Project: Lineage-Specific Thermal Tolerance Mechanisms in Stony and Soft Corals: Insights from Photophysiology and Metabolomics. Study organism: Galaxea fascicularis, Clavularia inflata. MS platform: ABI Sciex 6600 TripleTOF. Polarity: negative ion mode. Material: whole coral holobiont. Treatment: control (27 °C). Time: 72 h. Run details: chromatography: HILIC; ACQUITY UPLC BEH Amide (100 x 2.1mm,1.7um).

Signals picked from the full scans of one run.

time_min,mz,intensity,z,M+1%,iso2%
1.08,93.009,1.1e7,-,-,-
1.08,91.030,9.1e6,-,-,-
1.08,150.023,8.9e6,-,-,-
1.08,108.020,6.7e6,-,-,-
1.08,122.000,6.7e6,-,-,-
1.08,79.030,6.4e6,-,-,-
1.08,194.046,6.3e6,-,-,-
1.08,578.346,5.1e6,-,-,-
1.08,339.218,5.0e6,-,-,-
1.08,106.005,4.5e6,-,-,-
1.08,105.046,4.3e6,-,-,-
1.08,295.228,2.6e6,-,-,-
1.08,157.052,2.5e6,-,-,-
1.08,148.052,2.5e6,-,-,-
1.08,409.289,1.9e6,-,-,-
1.09,227.165,8.3e6,-,-,-
1.09,150.056,5.7e6,-,-,-
1.09,245.013,3.5e6,-,-,-
1.09,178.037,3.4e6,-,-,-
1.09,177.040,1.8e6,-,-,-
1.09,161.010,1.8e6,-,-,-
1.09,107.025,1.6e6,-,-,-
1.10,347.259,1.3e7,1,30,-
1.10,391.229,5.5e6,-,-,-
1.10,195.051,4.9e6,-,-,-
1.10,837.483,4.6e6,-,-,-
1.10,177.029,2.9e6,-,-,-
1.10,139.938,2.8e6,-,-,-
1.10,109.942,2.8e6,-,-,-
1.10,93.021,2.3e6,-,-,-
1.10,487.280,2.3e6,-,-,-
1.10,104.025,2.0e6,-,-,-
1.11,87.009,1.2e7,-,-,-
1.11,833.544,8.9e6,1,51,-
1.11,603.341,5.8e6,-,-,-
1.11,771.519,4.9e6,-,-,-
1.11,291.197,4.5e6,-,-,-
1.11,78.959,4.2e6,-,-,-
1.11,813.483,3.6e6,-,-,-
1.11,96.009,3.3e6,-,-,-
